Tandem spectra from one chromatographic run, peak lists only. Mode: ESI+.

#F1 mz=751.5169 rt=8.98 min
over 25% at m/z 751.5187.
up to 5% at m/z 283.2612; 385.1719.

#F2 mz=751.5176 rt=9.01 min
over 25% at m/z 751.5179.
up to 5% at m/z 133.0859; 283.2663.

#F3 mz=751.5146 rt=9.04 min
over 25% at m/z 751.5145.
up to 5% at m/z 749.4843.

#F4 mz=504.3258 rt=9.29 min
over 25% at m/z 504.3270.
up to 5% at m/z 177.1161.

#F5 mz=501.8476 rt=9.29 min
over 25% at m/z 144.0755; 166.0892; 177.1127; 377.2113; 397.1802; 415.1794.

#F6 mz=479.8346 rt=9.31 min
over 25% at m/z 133.0863; 144.0774; 177.1117; 289.1620; 359.2077.

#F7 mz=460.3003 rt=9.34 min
over 25% at m/z 460.2999.
5 to 25% at m/z 177.1131.

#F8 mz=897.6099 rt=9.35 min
over 25% at m/z 897.6116.
up to 5% at m/z 427.2112.

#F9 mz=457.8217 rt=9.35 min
over 25% at m/z 133.0862; 177.1116; 352.3559.

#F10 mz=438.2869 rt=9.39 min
over 25% at m/z 438.2847.

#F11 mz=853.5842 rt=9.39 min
over 25% at m/z 853.5835.

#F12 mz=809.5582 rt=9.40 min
over 25% at m/z 809.5587.
up to 5% at m/z 177.1084.

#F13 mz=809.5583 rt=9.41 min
over 25% at m/z 809.5578.

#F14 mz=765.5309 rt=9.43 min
over 25% at m/z 765.5328.

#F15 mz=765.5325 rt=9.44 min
over 25% at m/z 765.5332.
up to 5% at m/z 765.4213.

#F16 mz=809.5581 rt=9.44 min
over 25% at m/z 809.5569.

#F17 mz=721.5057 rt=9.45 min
over 25% at m/z 721.5059.

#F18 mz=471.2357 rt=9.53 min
over 25% at m/z 471.2346.
5 to 25% at m/z 142.9373.
up to 5% at m/z 391.2799.

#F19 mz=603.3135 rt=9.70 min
over 25% at m/z 603.3129.
5 to 25% at m/z 483.3655.
up to 5% at m/z 142.9390; 484.3700; 523.3553; 524.3611.

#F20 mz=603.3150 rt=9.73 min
over 25% at m/z 603.3138.
5 to 25% at m/z 483.3650.
up to 5% at m/z 323.1834.

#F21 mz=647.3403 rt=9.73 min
over 25% at m/z 647.3400.
5 to 25% at m/z 527.3900.

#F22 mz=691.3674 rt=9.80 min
over 25% at m/z 691.3658.
up to 5% at m/z 571.4125.

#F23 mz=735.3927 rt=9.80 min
over 25% at m/z 735.3931.
up to 5% at m/z 615.4454.

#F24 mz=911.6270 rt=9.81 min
over 25% at m/z 911.4954; 911.6292.

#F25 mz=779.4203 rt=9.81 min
over 25% at m/z 184.0738; 779.4192.
up to 5% at m/z 283.2643; 744.4415.

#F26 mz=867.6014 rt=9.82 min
over 25% at m/z 867.6020.
5 to 25% at m/z 867.4712.

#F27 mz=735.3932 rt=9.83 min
over 25% at m/z 735.3940.
up to 5% at m/z 283.2636.

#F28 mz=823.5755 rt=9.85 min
over 25% at m/z 823.5758.
5 to 25% at m/z 823.4474.

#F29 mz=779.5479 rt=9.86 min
over 25% at m/z 184.0729; 779.5482.
up to 5% at m/z 185.0753.

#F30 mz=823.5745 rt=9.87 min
over 25% at m/z 823.5751.
up to 5% at m/z 822.5194; 823.4586.

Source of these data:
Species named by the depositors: Homo sapiens
Acquired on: maXis
This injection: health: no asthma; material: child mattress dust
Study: Mattress Dust
